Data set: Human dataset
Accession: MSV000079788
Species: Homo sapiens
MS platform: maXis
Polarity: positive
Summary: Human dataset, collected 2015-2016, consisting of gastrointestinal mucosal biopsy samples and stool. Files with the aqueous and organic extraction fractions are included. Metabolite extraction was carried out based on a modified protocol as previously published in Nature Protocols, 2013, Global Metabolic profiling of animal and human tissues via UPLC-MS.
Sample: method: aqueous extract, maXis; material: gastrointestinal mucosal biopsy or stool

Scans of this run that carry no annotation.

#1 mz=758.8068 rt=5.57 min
110.0702 = 45
129.1026 = 100
156.0794 = 48
159.0916 = 96
159.1115 = 49
172.0717 = 34
227.1108 = 51
243.1434 = 39
259.1005 = 36
296.0914 = 38
306.1676 = 33
314.1473 = 41
347.1801 = 41
358.1600 = 34
414.2311 = 40
531.3647 = 31
588.2990 = 33
603.2964 = 33

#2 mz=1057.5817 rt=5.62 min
110.0731 = 27
129.1019 = 44
130.1043 = 19
143.1157 = 28
234.1253 = 22
254.1488 = 19
358.1678 = 23
455.2334 = 20
486.2780 = 21
554.2924 = 20
593.3159 = 100
593.8133 = 74
594.3160 = 25
677.3770 = 26
691.3796 = 29
715.3742 = 19
828.4580 = 32
829.4732 = 19

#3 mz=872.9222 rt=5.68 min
129.1018 = 34
130.0658 = 25
130.1048 = 20
136.0741 = 100
157.0614 = 23
159.0920 = 66
167.0827 = 25
173.0697 = 20
173.1288 = 20
183.1471 = 21
185.0932 = 21
197.1336 = 20
213.0843 = 25
217.0834 = 33
309.1627 = 22
312.1566 = 32
640.3591 = 20
847.4772 = 24

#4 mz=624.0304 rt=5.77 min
393.9705 = 3
413.9769 = 2
415.9713 = 2
455.9843 = 4
475.9932 = 4
477.9883 = 5
540.0063 = 14
558.0133 = 5
622.0287 = 100
624.0317 = 2

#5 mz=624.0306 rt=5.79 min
393.9690 = 4
413.9750 = 2
455.9867 = 4
475.9925 = 3
477.9880 = 5
540.0046 = 14
541.0045 = 2
558.0147 = 5
622.0286 = 100
624.0308 = 2

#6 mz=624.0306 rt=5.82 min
331.9518 = 2
393.9692 = 3
413.9743 = 3
415.9708 = 3
455.9861 = 3
475.9923 = 4
477.9868 = 5
540.0049 = 15
558.0155 = 6
622.0286 = 100
624.0306 = 3

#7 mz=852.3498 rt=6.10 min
120.0798 = 19
121.0854 = 16
129.1020 = 100
136.0750 = 37
171.1196 = 15
183.1139 = 17
183.1495 = 14
195.1110 = 15
201.0853 = 24
225.1711 = 15
240.1264 = 19
241.0759 = 18
311.1449 = 14
332.1743 = 16
532.2459 = 16
797.4515 = 15
814.4200 = 17
820.5110 = 15

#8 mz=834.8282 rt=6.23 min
110.0720 = 39
120.0798 = 25
129.1020 = 100
136.0758 = 54
144.0875 = 17
156.0722 = 17
159.0911 = 38
169.0916 = 17
183.1156 = 22
189.1004 = 18
201.1214 = 33
228.1749 = 17
245.1010 = 26
263.1077 = 18
285.1221 = 22
444.2184 = 18
730.3909 = 17
802.4149 = 17

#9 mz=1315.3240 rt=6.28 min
110.0687 = 17
120.0803 = 23
130.0631 = 33
131.0681 = 16
132.0797 = 16
136.0775 = 30
138.0537 = 14
159.0892 = 100
169.0665 = 20
213.1610 = 16
230.0772 = 16
233.0861 = 14
244.0896 = 16
250.1141 = 22
274.1135 = 13
278.1151 = 17
455.1445 = 15
691.2830 = 15

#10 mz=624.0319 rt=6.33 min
393.9697 = 3
413.9740 = 2
415.9704 = 2
455.9857 = 3
475.9929 = 4
477.9880 = 5
540.0051 = 13
558.0150 = 4
622.0289 = 100
624.0333 = 2

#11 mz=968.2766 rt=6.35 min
120.0798 = 75
129.1018 = 100
159.0891 = 37
183.1079 = 25
187.1091 = 26
213.0865 = 22
214.1207 = 21
216.1364 = 22
217.0928 = 21
226.1176 = 21
228.1353 = 21
228.1661 = 21
261.1527 = 26
285.1533 = 21
344.1523 = 22
430.1604 = 21
518.2523 = 21
730.8814 = 22

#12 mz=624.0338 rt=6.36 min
393.9698 = 4
415.9715 = 2
455.9864 = 3
475.9919 = 3
477.9880 = 5
540.0042 = 13
541.0057 = 2
558.0150 = 4
622.0289 = 100
624.0324 = 2

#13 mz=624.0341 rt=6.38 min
331.9522 = 3
393.9682 = 4
413.9747 = 3
415.9704 = 3
455.9869 = 3
475.9913 = 4
477.9883 = 6
540.0049 = 14
541.0066 = 2
558.0149 = 6
622.0282 = 100
624.0328 = 4

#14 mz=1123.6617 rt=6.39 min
120.0813 = 100
121.0839 = 50
186.1215 = 41
191.1152 = 41
201.1065 = 65
205.0937 = 41
217.0822 = 40
229.0976 = 92
270.1094 = 68
341.1429 = 52
376.1687 = 61
389.1772 = 38
453.7473 = 40
763.9092 = 66
764.9153 = 41
898.4367 = 40
964.4916 = 36
972.5137 = 42

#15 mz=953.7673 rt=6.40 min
102.0536 = 22
110.0708 = 23
120.0824 = 100
159.0906 = 21
173.0751 = 23
201.0675 = 21
201.1053 = 36
229.1004 = 51
233.1644 = 26
270.1083 = 30
272.1044 = 29
338.1807 = 24
341.1439 = 43
376.1667 = 52
385.1937 = 31
468.2589 = 24
542.2938 = 29
660.3179 = 25

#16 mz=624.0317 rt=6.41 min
331.9514 = 2
393.9683 = 3
413.9756 = 2
415.9705 = 2
455.9865 = 2
475.9917 = 3
477.9866 = 5
540.0048 = 14
541.0104 = 2
558.0155 = 5
622.0287 = 100
624.0331 = 3

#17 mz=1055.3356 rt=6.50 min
120.0837 = 100
129.1018 = 68
136.0744 = 32
143.1134 = 29
181.0627 = 21
187.1462 = 23
188.1075 = 33
204.0865 = 22
217.0873 = 22
244.0948 = 37
261.1574 = 22
314.1635 = 23
356.2323 = 41
357.2207 = 21
398.2335 = 21
469.2344 = 31
593.3028 = 21
875.4210 = 21

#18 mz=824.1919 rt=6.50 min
101.0677 = 28
110.0722 = 36
120.0794 = 47
129.1023 = 100
136.0753 = 54
159.0888 = 27
171.0750 = 32
173.1257 = 32
183.1466 = 28
189.0856 = 24
201.1178 = 28
213.0868 = 28
215.1407 = 48
300.1540 = 29
550.3079 = 23
578.2984 = 26
689.3276 = 25
750.3948 = 24

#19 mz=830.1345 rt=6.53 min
110.0720 = 31
120.0813 = 57
129.1021 = 100
136.0743 = 28
159.0916 = 43
197.1297 = 28
199.0665 = 27
200.1369 = 26
201.1225 = 34
215.0973 = 26
224.1016 = 27
226.1178 = 28
228.1218 = 29
244.1290 = 28
270.1072 = 26
326.6696 = 31
520.2750 = 32
610.2607 = 27

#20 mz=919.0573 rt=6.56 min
102.0540 = 31
110.0726 = 31
120.0791 = 70
129.1036 = 100
159.0902 = 35
174.0531 = 23
187.1071 = 24
215.1045 = 27
215.1414 = 39
217.1386 = 27
227.1019 = 26
237.1199 = 26
239.1092 = 24
240.1358 = 39
266.1566 = 24
284.1217 = 29
357.1688 = 27
373.1855 = 26

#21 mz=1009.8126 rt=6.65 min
120.0811 = 100
129.1007 = 84
136.0747 = 32
173.1292 = 34
187.1443 = 35
201.1210 = 36
249.1204 = 33
277.1155 = 40
287.0979 = 35
477.2397 = 35
630.9211 = 32
716.4374 = 35
716.9512 = 79
823.5123 = 36
824.0037 = 54
824.5037 = 53
889.5319 = 32
890.0334 = 41

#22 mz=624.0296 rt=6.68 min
393.9698 = 4
413.9766 = 2
415.9716 = 3
455.9858 = 3
475.9931 = 3
477.9887 = 6
540.0040 = 14
541.0065 = 2
558.0153 = 5
622.0287 = 100
624.0313 = 3

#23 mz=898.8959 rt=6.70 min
110.0720 = 38
120.0800 = 66
129.1024 = 100
130.0637 = 21
136.0753 = 23
159.0900 = 51
184.1050 = 20
199.1075 = 31
211.1009 = 21
213.0883 = 32
225.0932 = 21
226.1150 = 26
229.1561 = 22
231.1179 = 21
356.1477 = 29
371.1769 = 20
500.2592 = 24
500.7734 = 20

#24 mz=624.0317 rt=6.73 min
331.9525 = 3
351.9580 = 2
393.9699 = 4
413.9746 = 2
415.9715 = 2
455.9870 = 4
475.9913 = 4
477.9883 = 6
540.0047 = 16
541.0091 = 2
558.0164 = 5
622.0278 = 100
624.0315 = 3

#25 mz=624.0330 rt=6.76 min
393.9695 = 3
413.9744 = 2
455.9857 = 3
475.9914 = 3
477.9872 = 6
540.0042 = 13
558.0150 = 5
622.0289 = 100
624.0338 = 2

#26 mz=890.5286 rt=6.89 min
110.0712 = 100
120.0806 = 44
129.1007 = 79
136.0775 = 39
141.1016 = 28
166.0597 = 30
167.0790 = 30
181.1017 = 26
185.1647 = 63
201.1200 = 29
209.1007 = 27
212.1037 = 35
213.1573 = 29
298.1401 = 25
412.2164 = 24
546.2499 = 36
654.3500 = 29
767.4323 = 25

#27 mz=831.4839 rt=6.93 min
110.0715 = 99
120.0801 = 85
129.1021 = 100
136.0752 = 55
169.0959 = 45
183.1101 = 40
185.1653 = 70
213.0855 = 36
215.1384 = 59
216.0966 = 40
243.1367 = 46
262.1160 = 49
397.2067 = 44
439.2180 = 35
459.2482 = 34
626.3383 = 38
641.3323 = 38
823.5042 = 40

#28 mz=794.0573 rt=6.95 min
110.0724 = 100
120.0789 = 59
129.1014 = 70
130.1022 = 18
136.0759 = 34
156.0754 = 22
159.0898 = 26
166.0608 = 20
185.1665 = 21
186.1254 = 23
201.1217 = 25
209.1021 = 19
213.0846 = 33
226.1548 = 19
237.1333 = 51
284.1250 = 20
322.1811 = 24
451.2658 = 18

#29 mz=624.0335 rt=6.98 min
393.9683 = 4
413.9725 = 2
415.9730 = 2
455.9847 = 3
475.9923 = 3
477.9876 = 5
540.0049 = 14
558.0133 = 5
622.0280 = 100
624.0303 = 2

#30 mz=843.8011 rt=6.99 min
110.0714 = 71
120.0791 = 100
129.1026 = 90
136.0758 = 71
141.0993 = 25
159.0891 = 27
169.0976 = 24
173.1283 = 24
181.1079 = 24
185.1650 = 40
201.1206 = 26
213.1607 = 34
230.1476 = 28
237.1260 = 24
350.2118 = 26
462.2155 = 26
656.3668 = 28
693.3931 = 24

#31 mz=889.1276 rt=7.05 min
102.0563 = 31
110.0702 = 100
120.0801 = 66
129.1002 = 80
136.0754 = 43
159.0872 = 52
185.1644 = 54
212.0983 = 33
223.1547 = 30
226.1120 = 31
284.1225 = 33
288.1286 = 37
319.1356 = 35
361.1624 = 35
428.2074 = 36
584.2962 = 31
726.4062 = 31
808.9153 = 33

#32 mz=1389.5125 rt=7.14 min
110.0705 = 24
120.0799 = 42
129.1003 = 69
133.0652 = 25
136.0727 = 25
191.1007 = 37
192.1074 = 24
216.0954 = 33
229.0752 = 36
244.0921 = 100
246.1078 = 35
258.1029 = 25
276.1704 = 25
278.1119 = 29
357.1386 = 54
357.1751 = 32
470.2255 = 35
874.7878 = 24

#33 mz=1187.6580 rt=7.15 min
120.0824 = 62
129.1021 = 51
136.0737 = 30
191.1000 = 29
199.1091 = 31
201.0857 = 35
201.1209 = 30
226.0809 = 59
228.1312 = 31
229.0822 = 43
230.0812 = 30
244.0915 = 100
246.1082 = 57
277.1144 = 36
357.1357 = 60
357.1695 = 36
422.1485 = 31
470.2220 = 52

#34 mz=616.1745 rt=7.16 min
110.0696 = 1
138.0530 = 1
458.3132 = 1
498.1472 = 4
499.1466 = 1
500.1590 = 1
543.1476 = 1
544.1398 = 1
555.1669 = 4
556.1688 = 3
557.1602 = 37
558.1644 = 16
559.1668 = 5
560.1699 = 1
561.2385 = 1
599.1660 = 1
614.1819 = 7
616.1750 = 100

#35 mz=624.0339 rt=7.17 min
331.9532 = 2
393.9686 = 3
415.9703 = 2
455.9866 = 3
475.9914 = 4
477.9864 = 5
540.0046 = 13
541.0058 = 3
558.0161 = 5
622.0286 = 100
624.0342 = 2

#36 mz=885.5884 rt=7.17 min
110.0705 = 49
120.0809 = 71
129.0650 = 25
129.1025 = 100
130.0677 = 41
136.0755 = 51
159.0919 = 79
169.1326 = 26
185.1647 = 25
211.1426 = 25
217.0816 = 27
265.1209 = 26
273.1276 = 26
354.1743 = 25
468.2473 = 27
616.1699 = 33
673.3707 = 31
716.4183 = 29

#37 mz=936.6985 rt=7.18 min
104.0539 = 29
110.0716 = 35
120.0819 = 100
129.1024 = 79
136.0738 = 51
171.1113 = 23
176.1072 = 23
201.1245 = 23
223.1577 = 26
227.1021 = 24
238.1251 = 23
284.1171 = 28
319.1343 = 25
355.2662 = 23
373.1781 = 23
616.1729 = 55
696.3820 = 23
817.4155 = 26

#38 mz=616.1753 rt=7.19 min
498.1479 = 4
499.1516 = 1
543.1449 = 1
555.1664 = 3
556.1672 = 2
557.1628 = 45
558.1644 = 17
559.1682 = 3
614.1793 = 6
616.1753 = 100

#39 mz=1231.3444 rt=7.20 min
120.0799 = 12
129.1023 = 10
130.0694 = 7
189.1214 = 8
244.0938 = 6
498.1404 = 8
500.2643 = 7
527.7737 = 6
571.1764 = 34
572.1821 = 11
598.1562 = 7
613.1712 = 9
614.1689 = 10
615.1672 = 100
616.1666 = 56
617.1738 = 24
1213.2899 = 10
1231.3346 = 37

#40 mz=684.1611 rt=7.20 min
110.0708 = 27
129.1010 = 35
136.0758 = 15
213.1507 = 19
260.0897 = 13
498.1489 = 17
521.1328 = 58
522.1339 = 16
550.1804 = 14
579.1538 = 22
594.1666 = 48
595.1637 = 18
596.1786 = 19
622.0254 = 40
626.1604 = 15
638.1509 = 24
656.1643 = 100
657.1636 = 62

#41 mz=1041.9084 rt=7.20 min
120.0821 = 89
129.0618 = 39
129.1019 = 71
133.0616 = 42
183.1473 = 35
216.0959 = 40
226.0872 = 33
227.0991 = 39
229.0786 = 32
244.0898 = 100
246.1053 = 53
357.1347 = 42
401.1698 = 36
470.2252 = 54
473.1583 = 31
571.2726 = 37
581.2344 = 37
616.1740 = 60

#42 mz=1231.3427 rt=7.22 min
120.0820 = 6
129.1030 = 7
136.0754 = 5
159.0874 = 7
204.0923 = 5
274.0993 = 5
498.1524 = 11
557.1530 = 6
560.1473 = 6
571.1746 = 19
572.1794 = 7
597.1497 = 5
613.1678 = 7
615.1648 = 100
616.1724 = 56
617.1718 = 17
1229.3219 = 9
1231.3478 = 37

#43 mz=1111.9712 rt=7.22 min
114.0541 = 35
120.0812 = 68
129.1002 = 46
191.1032 = 41
216.0975 = 34
227.1042 = 29
228.1295 = 29
229.0818 = 57
231.0935 = 35
244.0924 = 100
246.1080 = 60
357.1369 = 93
357.1731 = 48
358.1724 = 34
470.2182 = 34
571.2512 = 31
616.1729 = 62
617.1738 = 60

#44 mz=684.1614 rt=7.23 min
102.0531 = 18
129.1003 = 29
169.0968 = 16
498.1470 = 19
499.1483 = 17
521.1411 = 75
522.1356 = 32
523.1388 = 17
579.1345 = 27
594.1674 = 43
595.1643 = 16
612.1805 = 16
622.0347 = 41
638.1608 = 36
639.1603 = 30
656.1672 = 100
657.1732 = 39
658.1534 = 16

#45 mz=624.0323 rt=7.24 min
331.9526 = 2
393.9676 = 4
413.9740 = 3
415.9707 = 3
455.9860 = 2
475.9922 = 3
477.9868 = 6
540.0052 = 13
541.0071 = 2
558.0172 = 4
622.0280 = 100
624.0326 = 2

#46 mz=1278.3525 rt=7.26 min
129.1035 = 11
136.0771 = 9
244.0900 = 14
498.1497 = 7
557.1518 = 7
571.1746 = 21
572.1775 = 8
573.1652 = 7
615.1704 = 100
616.1666 = 58
617.1712 = 20
817.6854 = 7
1229.3372 = 7
1229.3895 = 7
1230.3510 = 6
1231.3392 = 51
1232.3431 = 46
1233.3602 = 15

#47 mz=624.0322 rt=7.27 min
331.9525 = 2
393.9704 = 4
413.9763 = 3
415.9726 = 2
455.9873 = 4
475.9942 = 3
477.9865 = 6
540.0048 = 16
558.0164 = 4
622.0280 = 100
624.0316 = 2

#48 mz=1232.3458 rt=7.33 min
129.1014 = 10
185.1697 = 7
188.0898 = 7
226.1545 = 7
308.1890 = 7
498.1459 = 20
560.1547 = 8
571.1642 = 22
572.1694 = 20
613.1645 = 8
615.1655 = 100
616.1741 = 44
617.1747 = 38
859.7928 = 7
897.9638 = 8
1208.1882 = 9
1230.3799 = 9
1232.3396 = 20

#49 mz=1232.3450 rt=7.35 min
104.0556 = 15
120.0796 = 20
129.1020 = 17
136.0746 = 20
168.0670 = 16
201.1066 = 16
212.1040 = 21
228.1373 = 15
298.1383 = 18
571.1788 = 39
615.1616 = 100
616.1738 = 69
617.1783 = 38
626.8260 = 15
656.8221 = 16
678.0978 = 18
1217.2678 = 15
1232.3497 = 30

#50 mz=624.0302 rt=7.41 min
331.9541 = 3
393.9710 = 4
413.9773 = 2
415.9716 = 2
455.9862 = 3
475.9927 = 4
477.9879 = 6
540.0043 = 16
541.0073 = 2
558.0162 = 6
622.0284 = 100
624.0312 = 3

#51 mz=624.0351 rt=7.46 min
393.9703 = 3
455.9871 = 3
475.9927 = 3
477.9874 = 5
540.0047 = 13
558.0153 = 5
622.0281 = 100
624.0314 = 2

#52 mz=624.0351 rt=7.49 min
393.9685 = 3
415.9720 = 2
455.9858 = 3
475.9933 = 3
477.9883 = 4
540.0056 = 12
558.0151 = 4
622.0296 = 100
624.0307 = 3

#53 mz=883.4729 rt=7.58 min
102.0575 = 42
110.0702 = 59
120.0810 = 100
129.1022 = 81
136.0750 = 68
159.0867 = 27
173.1236 = 33
183.1480 = 39
185.1584 = 30
215.1067 = 28
216.1380 = 43
240.1628 = 26
258.1516 = 30
315.1725 = 33
345.1501 = 26
531.2481 = 34
616.1796 = 31
867.8475 = 27

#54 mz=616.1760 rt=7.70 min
498.1447 = 4
499.1492 = 2
543.1444 = 2
555.1678 = 3
556.1653 = 2
557.1615 = 47
558.1636 = 16
559.1680 = 5
614.1775 = 5
616.1747 = 100

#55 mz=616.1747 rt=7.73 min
498.1484 = 6
499.1548 = 2
544.1514 = 1
555.1660 = 3
556.1655 = 2
557.1613 = 46
558.1639 = 24
559.1658 = 4
560.1559 = 1
599.1526 = 1
614.1818 = 7
616.1741 = 100

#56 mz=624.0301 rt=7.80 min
331.9529 = 2
393.9698 = 3
413.9757 = 2
455.9870 = 3
475.9925 = 4
477.9881 = 5
540.0049 = 14
541.0106 = 2
558.0146 = 5
622.0287 = 100
624.0290 = 3

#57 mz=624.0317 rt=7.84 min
331.9524 = 2
393.9699 = 3
413.9756 = 2
415.9713 = 2
455.9849 = 3
475.9900 = 3
477.9891 = 5
540.0049 = 16
558.0149 = 5
622.0283 = 100
624.0313 = 3

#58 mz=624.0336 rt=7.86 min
331.9543 = 2
393.9687 = 4
413.9722 = 2
455.9873 = 3
475.9913 = 3
477.9892 = 6
540.0041 = 14
558.0131 = 5
622.0286 = 100
624.0322 = 2

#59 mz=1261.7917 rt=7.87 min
120.0804 = 45
183.1507 = 36
204.1309 = 50
314.1133 = 76
326.1699 = 100
327.1711 = 44
426.2146 = 36
428.2126 = 34
454.2311 = 52
456.3131 = 34
622.0233 = 32
631.3433 = 63
741.3239 = 48
794.4005 = 85
795.4044 = 67
907.4911 = 69
908.5016 = 33
1021.5789 = 42

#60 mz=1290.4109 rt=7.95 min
120.0811 = 75
169.0958 = 41
255.0934 = 92
261.1527 = 36
273.1066 = 88
274.1102 = 41
317.2091 = 39
358.1961 = 51
386.1906 = 100
515.2333 = 69
598.2613 = 65
611.3013 = 34
616.2733 = 53
669.3082 = 47
818.3708 = 32
920.4784 = 31
1092.5724 = 31
1093.5852 = 38
